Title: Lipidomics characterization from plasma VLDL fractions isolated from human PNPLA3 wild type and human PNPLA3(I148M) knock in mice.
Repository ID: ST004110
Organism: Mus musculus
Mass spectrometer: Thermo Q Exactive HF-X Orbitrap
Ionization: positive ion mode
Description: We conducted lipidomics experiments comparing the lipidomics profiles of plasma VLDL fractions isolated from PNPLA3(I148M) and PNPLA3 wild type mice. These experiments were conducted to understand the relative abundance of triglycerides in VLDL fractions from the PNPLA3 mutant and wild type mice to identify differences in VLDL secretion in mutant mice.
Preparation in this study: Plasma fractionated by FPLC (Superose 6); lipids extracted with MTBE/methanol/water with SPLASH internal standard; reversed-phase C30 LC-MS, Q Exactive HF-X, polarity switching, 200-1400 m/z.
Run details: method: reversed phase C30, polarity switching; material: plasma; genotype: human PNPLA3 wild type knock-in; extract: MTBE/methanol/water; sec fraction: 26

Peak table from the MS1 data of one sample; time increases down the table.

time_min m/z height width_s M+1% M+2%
13.56 411.351 2.8e5 47 - -
13.56 231.094 2.2e5 47 - -
13.56 237.134 1.9e5 45 - -
13.56 742.539 1.7e5 8 - -
13.57 211.117 7.7e5 49 - -
13.57 274.274 6.6e5 67 - -
13.57 688.641 5.7e5 41 - -
13.57 341.266 2.5e5 31 - -
13.59 217.105 8.3e5 39 - -
13.59 371.277 5.0e5 51 - -
13.59 205.145 2.8e5 46 - -
13.59 395.357 2.2e5 9 - -
13.59 344.176 2.1e5 38 - -
13.59 294.155 1.8e5 48 - -
13.59 255.218 1.8e5 45 - -
13.59 274.201 1.7e5 39 - -
13.59 248.124 1.6e5 27 - -
13.60 204.098 6.1e5 45 - -
13.60 209.101 5.2e5 38 - -
13.60 336.311 2.9e5 76 - -
13.60 328.254 2.8e5 43 - -
13.60 766.539 1.6e5 9 - -
13.60 351.330 1.6e5 38 - -
13.62 718.576 3.2e5 28 - -
13.62 215.079 2.3e5 43 - -
13.62 297.122 1.9e5 61 - -
13.62 313.198 1.6e5 41 - -
13.62 204.160 1.6e5 30 - -
13.63 303.118 5.2e5 51 - -
13.63 273.167 4.8e5 42 - -
13.63 215.125 4.4e5 42 - -
13.63 776.560 1.8e5 7 - -
13.63 269.197 1.7e5 43 - -
13.63 443.183 1.7e5 44 - -
13.65 255.106 3.1e5 27 - -
13.65 226.952 1.7e5 48 - -
13.66 365.136 5.3e5 43 - -
13.66 250.178 5.0e5 46 - -
13.66 275.124 2.5e5 46 - -
13.66 319.284 1.7e5 36 - -
13.68 253.166 7.3e5 47 - -
13.68 780.635 3.4e5 15 51 -
13.68 241.166 2.7e5 82 - -
13.68 276.119 2.3e5 42 - -
13.68 276.107 2.1e5 51 - -
13.68 271.227 1.8e5 40 - -
13.68 453.325 1.6e5 51 - -
13.68 226.099 1.5e5 34 - -
13.68 719.651 1.5e5 14 - -
13.69 202.130 7.5e5 50 - -
13.69 413.266 3.5e5 50 - -
13.69 221.140 2.9e5 46 - -
13.69 269.172 2.4e5 53 - -
13.69 227.187 2.1e5 44 - -
13.69 283.224 1.9e5 38 - -
13.69 212.159 1.9e5 50 - -
13.69 339.177 1.8e5 47 - -
13.69 457.277 1.5e5 27 - -
13.71 215.150 4.1e5 46 - -
13.71 288.922 2.0e5 39 - -
13.71 848.273 1.5e5 4 - -
13.72 240.115 2.7e5 67 - -
13.72 659.604 1.9e5 39 - -
13.72 235.130 1.9e5 40 - -
13.74 799.605 5.9e5 18 - -
13.74 536.614 5.5e5 7 32 -
13.74 337.235 1.5e5 35 - -
13.75 337.105 7.4e5 47 - -
13.75 202.144 1.7e5 49 - -
13.75 262.113 1.5e5 43 - -
13.77 790.577 1.8e5 11 - -
13.78 796.618 7.7e5 13 15 -
13.78 355.282 4.9e5 41 - -
13.78 241.202 3.2e5 46 - -
13.78 227.175 2.7e5 81 - -
13.78 207.160 2.6e5 63 - -
13.78 213.110 2.2e5 39 - -
13.78 409.312 1.9e5 44 - -
13.78 816.589 1.9e5 16 - -
13.80 338.108 1.9e5 47 - -
13.80 800.608 1.6e5 14 - -
13.81 714.660 8.3e5 16 - -
13.81 285.131 4.6e5 44 - -
13.81 299.110 3.9e5 39 - -
13.81 261.131 2.6e5 61 - -
13.83 906.608 8.8e5 8 54 16
13.83 205.130 3.8e5 53 - -
13.83 730.686 3.3e5 14 - -
13.83 629.551 3.0e5 8 59 -
13.83 306.272 2.4e5 46 - -
13.83 754.539 1.7e5 7 - -
13.84 889.582 1.9e5 7 - -
13.84 329.193 1.6e5 44 - -
13.86 538.521 2.0e5 7 - -
13.87 239.187 7.6e5 48 - -
13.87 820.623 7.3e5 15 53 -
13.87 658.542 6.0e5 7 46 -
13.87 251.150 3.0e5 46 - -
13.87 251.186 2.9e5 53 - -
13.87 285.167 2.4e5 97 - -
13.87 272.155 2.2e5 42 - -
13.87 331.113 2.2e5 46 - -
13.87 212.149 2.0e5 50 - -
13.87 731.687 2.0e5 8 - -
13.87 513.420 1.5e5 32 - -
13.89 300.202 2.6e5 76 - -
13.89 237.096 2.5e5 76 - -
13.89 229.155 2.3e5 65 - -
13.89 235.155 1.9e5 45 - -
13.89 325.198 1.8e5 48 - -
13.89 266.173 1.7e5 43 - -
13.89 249.171 1.7e5 33 - -
13.90 665.582 6.7e5 17 45 -
13.90 715.668 6.0e5 11 41 -
13.90 399.308 3.2e5 46 - -
13.90 577.567 1.7e5 47 - -
13.92 283.176 2.5e5 72 - -
13.92 345.188 2.2e5 50 - -
13.92 798.721 2.0e5 20 - -
13.92 240.145 1.9e5 50 - -
13.92 268.176 1.8e5 44 - -
13.92 297.167 1.7e5 41 - -
13.92 226.130 1.7e5 49 - -
13.93 693.687 4.9e5 14 - -
13.93 608.502 4.7e5 5 48 -
13.93 586.520 4.2e5 8 - -
13.93 801.720 3.0e5 17 - -
13.93 333.300 2.9e5 103 - -
13.93 757.693 2.7e5 11 - -
13.93 210.180 2.0e5 48 - -
13.93 309.203 1.7e5 45 - -
13.93 423.345 1.6e5 47 - -
13.93 252.145 1.6e5 45 - -
13.93 1003.842 1.6e5 8 - -
13.95 325.161 2.3e5 66 - -
13.95 726.463 1.8e5 8 - -
13.95 533.541 1.6e5 40 - -
13.95 830.710 1.6e5 6 - -
13.96 746.659 6.2e5 14 31 -
13.96 436.778 3.8e5 11 66 -
13.96 875.755 2.8e5 13 - -
13.96 785.688 2.8e5 15 - -
13.96 223.070 2.7e5 13 - -
13.96 992.559 2.0e5 5 - -
13.96 878.639 1.9e5 9 - -
13.96 265.239 1.8e5 48 - -
13.98 845.591 4.5e5 5 80 -
13.98 771.610 4.3e5 12 - -
13.98 857.084 3.0e5 5 - -
13.98 694.691 3.0e5 12 - -
13.98 740.579 2.5e5 26 - -
13.98 279.106 2.4e5 20 - -
13.98 924.571 2.3e5 8 - -
13.98 726.611 2.3e5 20 - -
13.98 854.076 1.9e5 4 - -
13.98 512.301 1.5e5 6 - -
13.98 637.625 1.5e5 12 - -
13.99 208.896 7.5e5 10 - -
13.99 208.903 5.6e5 10 - -
13.99 359.167 2.2e5 92 - -
13.99 665.460 2.1e5 6 - -
13.99 415.303 1.9e5 50 - -
13.99 834.154 1.7e5 7 169 -
13.99 265.202 1.6e5 38 - -
14.01 834.508 8.3e5 10 59 -
14.01 834.527 5.4e5 4 - -
14.01 540.447 4.9e5 91 - -
14.01 339.345 1.6e5 47 - -
14.02 757.622 3.8e5 9 - -
14.02 392.313 3.3e5 12 - -
14.02 828.612 2.7e5 10 - -
14.02 207.124 2.5e5 49 - -
14.02 717.614 2.4e5 27 - -
14.02 762.692 2.2e5 4 - -
14.02 872.558 2.1e5 6 - -
14.02 859.760 2.0e5 11 - -
14.02 381.150 1.9e5 17 - -
14.02 350.298 1.7e5 41 - -
14.02 269.161 1.5e5 4 - -
14.04 700.528 4.5e5 9 60 -
14.04 753.526 2.0e5 7 - -
14.04 730.538 1.7e5 4 - -
14.04 214.050 1.5e5 38 - -
14.04 246.120 1.5e5 6 - -
14.04 667.662 1.5e5 13 - -
14.05 812.608 6.6e5 10 - -
14.05 600.469 3.9e5 304 - -
14.05 271.227 2.2e5 5 - -
14.05 775.695 1.8e5 11 - -
14.05 876.759 1.6e5 9 - -
14.06 726.544 7.0e5 8 48 -
14.06 819.576 3.1e5 6 82 -
14.06 242.035 1.9e5 67 - -
14.06 437.361 1.5e5 41 - -
14.08 265.091 2.1e5 22 - -
14.09 809.085 4.1e5 8 - -
14.09 816.567 3.7e5 7 - -
14.09 765.600 2.5e5 6 - -
14.09 457.799 2.3e5 11 - -
14.11 898.626 4.4e5 9 48 -
